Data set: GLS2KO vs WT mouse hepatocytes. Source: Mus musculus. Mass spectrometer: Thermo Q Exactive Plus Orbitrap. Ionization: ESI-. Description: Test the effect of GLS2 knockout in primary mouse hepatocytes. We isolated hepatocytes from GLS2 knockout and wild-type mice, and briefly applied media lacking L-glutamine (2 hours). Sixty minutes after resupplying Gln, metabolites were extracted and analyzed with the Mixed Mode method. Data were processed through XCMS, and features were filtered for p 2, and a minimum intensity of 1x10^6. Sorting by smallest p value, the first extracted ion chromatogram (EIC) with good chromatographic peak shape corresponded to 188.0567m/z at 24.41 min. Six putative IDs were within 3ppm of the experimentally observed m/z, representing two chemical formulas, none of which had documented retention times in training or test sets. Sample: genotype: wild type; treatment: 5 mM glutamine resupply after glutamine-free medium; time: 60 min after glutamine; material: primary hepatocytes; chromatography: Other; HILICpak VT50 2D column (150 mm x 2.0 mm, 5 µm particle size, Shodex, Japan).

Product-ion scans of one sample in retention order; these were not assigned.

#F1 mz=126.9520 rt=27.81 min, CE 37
weak, <10%	127.0493
strong, >10%	126.9053

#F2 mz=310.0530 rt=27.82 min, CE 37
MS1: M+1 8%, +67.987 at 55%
strong, >10%	59.2994,74.3885,102.0563,103.6753,122.1915,174.0783,217.6573

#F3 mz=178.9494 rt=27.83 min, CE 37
strong, >10%	54.7816,55.3922,73.2140,115.5573,122.9595,150.9547

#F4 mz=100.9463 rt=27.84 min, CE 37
weak, <10%	84.9515
strong, >10%	100.9464

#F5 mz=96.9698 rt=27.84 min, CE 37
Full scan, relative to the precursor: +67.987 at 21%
weak, <10%	96.9696
strong, >10%	71.9812,78.9592

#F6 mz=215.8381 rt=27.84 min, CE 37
weak, <10%	59.0138,174.9540
strong, >10%	126.9051,215.8385

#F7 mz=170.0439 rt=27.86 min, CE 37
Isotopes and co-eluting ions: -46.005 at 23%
weak, <10%	51.3911,69.9313,75.6302,88.8308,103.0237
strong, >10%	102.0562

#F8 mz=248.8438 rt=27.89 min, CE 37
weak, <10%	112.9861,126.9054
strong, >10%	98.9494,248.8442

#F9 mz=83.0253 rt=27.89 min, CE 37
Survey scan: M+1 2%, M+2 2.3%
weak, <10%	68.1473,72.2777,72.2811
strong, >10%	83.0254

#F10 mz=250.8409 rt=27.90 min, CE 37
weak, <10%	125.1545,214.9816
strong, >10%	100.9463,126.9052,250.8409

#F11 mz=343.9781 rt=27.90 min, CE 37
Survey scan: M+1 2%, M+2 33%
weak, <10%	60.6287,91.8024,248.4017,287.9191
strong, >10%	98.9494,173.7565

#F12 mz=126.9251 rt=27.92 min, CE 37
weak, <10%	127.0487
strong, >10%	126.9054

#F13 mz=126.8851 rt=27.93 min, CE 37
weak, <10%	127.0498
strong, >10%	126.9054

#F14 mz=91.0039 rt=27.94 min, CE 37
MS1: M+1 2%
strong, >10%	52.8866,53.7331,59.3957,64.7333,69.1484,71.4348,73.0116,81.0973,84.7167

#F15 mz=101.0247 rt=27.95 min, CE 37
strong, >10%	84.9515

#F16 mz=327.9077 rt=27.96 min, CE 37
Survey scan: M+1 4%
strong, >10%	126.9055

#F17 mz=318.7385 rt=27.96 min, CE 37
weak, <10%	51.7722,52.6965,62.0185,72.1373,122.2887
strong, >10%	126.9056,318.7384

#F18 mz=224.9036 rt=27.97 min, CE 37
weak, <10%	72.6319,82.1982,91.2036,100.9466,107.5470,113.1749,146.7923
strong, >10%	126.9054

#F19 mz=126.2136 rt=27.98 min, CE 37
strong, >10%	58.1473,58.8126,71.8703,126.2130

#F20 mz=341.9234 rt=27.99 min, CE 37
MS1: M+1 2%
weak, <10%	71.3781,159.8151,182.4877,203.3197,239.6180,256.3535
strong, >10%	126.9054

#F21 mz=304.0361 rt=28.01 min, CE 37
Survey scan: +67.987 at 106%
strong, >10%	234.1166,249.8974,260.2031,297.9454

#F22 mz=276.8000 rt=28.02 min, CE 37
strong, >10%	126.9054,276.8001

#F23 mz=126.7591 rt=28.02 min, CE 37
weak, <10%	127.0497
strong, >10%	126.9054

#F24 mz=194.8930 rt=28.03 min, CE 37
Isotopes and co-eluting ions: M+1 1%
weak, <10%	71.0636,71.0680,194.8938
strong, >10%	126.9054

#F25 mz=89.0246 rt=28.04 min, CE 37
strong, >10%	55.8643,57.5857,70.7278,89.0247

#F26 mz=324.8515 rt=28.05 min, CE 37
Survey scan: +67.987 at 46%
weak, <10%	146.9625,174.9566
strong, >10%	126.9055,256.8625

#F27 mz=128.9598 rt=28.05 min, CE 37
strong, >10%	100.4524,124.5828

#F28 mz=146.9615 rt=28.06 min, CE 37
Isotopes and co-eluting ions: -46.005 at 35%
strong, >10%	56.4508,62.6513,71.4548,72.5058,78.9711,119.3157,125.5290

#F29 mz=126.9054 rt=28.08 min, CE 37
strong, >10%	126.9054

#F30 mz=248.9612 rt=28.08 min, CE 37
weak, <10%	112.9856
strong, >10%	98.9493,126.9053

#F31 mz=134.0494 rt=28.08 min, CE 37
weak, <10%	92.0258,119.9161
strong, >10%	107.0365,134.0476

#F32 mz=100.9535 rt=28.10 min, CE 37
strong, >10%	84.9514

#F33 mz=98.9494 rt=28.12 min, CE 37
weak, <10%	82.9544
strong, >10%	98.9494

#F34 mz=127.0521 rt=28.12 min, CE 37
strong, >10%	126.9054

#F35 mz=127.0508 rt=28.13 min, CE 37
weak, <10%	127.0499
strong, >10%	126.9054

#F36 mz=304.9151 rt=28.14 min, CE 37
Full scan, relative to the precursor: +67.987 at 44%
weak, <10%	214.2218
strong, >10%	118.9667,146.9612,174.9568

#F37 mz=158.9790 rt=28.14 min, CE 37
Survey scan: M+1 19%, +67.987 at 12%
weak, <10%	57.9680,148.9771
strong, >10%	102.9890,130.9839

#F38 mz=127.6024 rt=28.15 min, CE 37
strong, >10%	54.2808,55.7260,64.1119

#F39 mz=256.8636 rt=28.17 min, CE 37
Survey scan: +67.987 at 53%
weak, <10%	75.2748,116.1592,132.0470,178.8514
strong, >10%	126.9053

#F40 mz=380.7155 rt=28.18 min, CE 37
strong, >10%	126.9055,380.7159

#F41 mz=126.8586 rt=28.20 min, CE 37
strong, >10%	126.9054

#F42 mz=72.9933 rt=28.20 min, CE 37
strong, >10%	53.8929,54.3161

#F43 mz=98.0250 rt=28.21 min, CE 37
strong, >10%	71.9300

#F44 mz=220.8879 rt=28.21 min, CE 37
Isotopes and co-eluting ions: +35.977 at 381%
weak, <10%	53.4597,66.8706,84.5705,204.8319
strong, >10%	98.9492

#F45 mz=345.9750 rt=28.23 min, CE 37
strong, >10%	55.9251,56.0586,100.9468,108.0362,121.1593,153.0405,162.0438,180.7962

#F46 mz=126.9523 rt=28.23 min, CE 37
strong, >10%	126.9054

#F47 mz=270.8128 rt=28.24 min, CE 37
weak, <10%	53.5643,71.2765,94.4773,132.1820,193.5924,230.0764
strong, >10%	126.9055

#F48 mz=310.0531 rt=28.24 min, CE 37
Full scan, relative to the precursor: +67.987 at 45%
strong, >10%	54.9715,102.0563,170.0449,174.0774,293.9394

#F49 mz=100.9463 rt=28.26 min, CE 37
weak, <10%	84.9514
strong, >10%	100.9464

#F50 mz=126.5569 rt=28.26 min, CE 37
strong, >10%	126.9054

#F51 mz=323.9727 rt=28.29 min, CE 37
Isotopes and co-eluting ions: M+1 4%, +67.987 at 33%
weak, <10%	53.5063,56.0228,117.3302,206.6944,251.9506
strong, >10%	126.9053

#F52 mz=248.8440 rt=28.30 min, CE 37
weak, <10%	112.9859
strong, >10%	98.9493,126.9053,248.8440

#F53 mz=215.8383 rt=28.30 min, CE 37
weak, <10%	79.0015,98.0835
strong, >10%	126.9053,215.8384

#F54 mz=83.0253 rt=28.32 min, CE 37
weak, <10%	55.9084,64.8650,73.0785
strong, >10%	83.0252

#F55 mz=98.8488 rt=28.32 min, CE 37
strong, >10%	82.9544

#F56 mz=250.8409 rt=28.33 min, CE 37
strong, >10%	100.9463,126.9052,250.8413

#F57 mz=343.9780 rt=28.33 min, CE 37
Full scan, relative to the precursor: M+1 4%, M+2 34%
weak, <10%	53.7887,56.3872,114.5125,120.7212,208.3613
strong, >10%	98.9493

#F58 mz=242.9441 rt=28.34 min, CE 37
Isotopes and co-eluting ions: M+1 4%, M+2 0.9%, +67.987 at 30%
weak, <10%	153.8334,185.7904
strong, >10%	118.9666,146.9615,174.9567

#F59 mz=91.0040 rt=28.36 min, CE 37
strong, >10%	59.1054,69.1462,71.7353,76.6062

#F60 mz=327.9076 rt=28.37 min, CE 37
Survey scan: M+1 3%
weak, <10%	73.0157
strong, >10%	126.9053

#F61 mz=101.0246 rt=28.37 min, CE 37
strong, >10%	84.9515

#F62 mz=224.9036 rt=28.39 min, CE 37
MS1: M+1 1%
weak, <10%	72.1367,72.1400,72.2316,100.9464,131.3798
strong, >10%	126.9055

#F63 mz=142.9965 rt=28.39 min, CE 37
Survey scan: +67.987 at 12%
strong, >10%	60.0171,75.0089,89.9394,92.7965

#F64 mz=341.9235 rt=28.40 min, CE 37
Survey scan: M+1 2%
weak, <10%	71.0067,71.0108,81.0889,139.1264,172.0621,195.9440
strong, >10%	126.9055

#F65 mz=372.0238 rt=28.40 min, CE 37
strong, >10%	126.9053

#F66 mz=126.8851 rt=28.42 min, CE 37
weak, <10%	127.0484
strong, >10%	126.9053

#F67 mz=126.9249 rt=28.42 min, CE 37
weak, <10%	126.7565,127.0491
strong, >10%	126.9054

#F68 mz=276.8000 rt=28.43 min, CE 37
strong, >10%	126.9054,276.8002

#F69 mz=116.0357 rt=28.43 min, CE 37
strong, >10%	50.6228,59.3380,66.3339,78.1272,87.3448

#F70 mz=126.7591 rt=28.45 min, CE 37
strong, >10%	126.9054

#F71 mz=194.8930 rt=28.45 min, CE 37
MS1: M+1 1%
weak, <10%	71.3768,194.8934
strong, >10%	126.9054

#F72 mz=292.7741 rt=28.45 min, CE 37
weak, <10%	50.2411,50.4988,51.7266,92.4182,96.3343,132.7188,173.7034,246.7566
strong, >10%	126.9054,292.7740

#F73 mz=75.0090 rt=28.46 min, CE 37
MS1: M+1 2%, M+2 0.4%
weak, <10%	72.9933
strong, >10%	75.0089

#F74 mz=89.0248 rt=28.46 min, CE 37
strong, >10%	51.3173,61.6092,67.9100,72.1028,74.6828,89.0247

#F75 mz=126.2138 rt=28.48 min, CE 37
strong, >10%	52.7562,60.1632,64.1116

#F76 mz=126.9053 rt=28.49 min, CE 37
strong, >10%	126.9054

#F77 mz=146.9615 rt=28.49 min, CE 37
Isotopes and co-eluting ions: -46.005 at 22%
strong, >10%	62.3109,63.4752,72.3688,77.3524

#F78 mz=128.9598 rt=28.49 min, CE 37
strong, >10%	51.0599,53.9027,58.0463,89.0901

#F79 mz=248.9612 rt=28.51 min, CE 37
weak, <10%	112.9859
strong, >10%	98.9493,126.9053

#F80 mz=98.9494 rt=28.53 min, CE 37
weak, <10%	82.9544
strong, >10%	98.9494

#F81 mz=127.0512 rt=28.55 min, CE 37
weak, <10%	127.0493
strong, >10%	126.9055

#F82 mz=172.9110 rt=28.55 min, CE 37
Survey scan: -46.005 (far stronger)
strong, >10%	75.0090,133.0161,154.9480,159.1829

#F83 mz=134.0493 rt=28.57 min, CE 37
weak, <10%	52.5369,60.6008,79.8414,88.6541,92.0256,109.6569
strong, >10%	107.0368,134.0477

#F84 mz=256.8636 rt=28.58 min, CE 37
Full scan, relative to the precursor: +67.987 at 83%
weak, <10%	103.0673,106.1426,107.1044,122.0965,150.0034,183.8642,234.1401
strong, >10%	126.9054

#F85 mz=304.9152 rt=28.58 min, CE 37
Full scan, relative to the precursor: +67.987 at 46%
weak, <10%	66.9069,132.8621,170.1412
strong, >10%	118.9663,146.9618,174.9569

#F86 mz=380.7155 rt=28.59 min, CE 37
strong, >10%	126.9053,380.7150

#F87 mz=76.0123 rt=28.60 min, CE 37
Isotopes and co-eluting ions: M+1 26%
strong, >10%	56.4785,71.2471,76.0122

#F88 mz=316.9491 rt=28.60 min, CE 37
weak, <10%	245.8262
strong, >10%	112.9860,126.9055

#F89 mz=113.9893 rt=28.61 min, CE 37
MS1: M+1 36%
strong, >10%	69.1822,74.4731

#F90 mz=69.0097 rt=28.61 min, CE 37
strong, >10%	57.5571,65.2005,69.0096

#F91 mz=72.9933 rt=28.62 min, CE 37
strong, >10%	57.4516,67.5606,72.9933
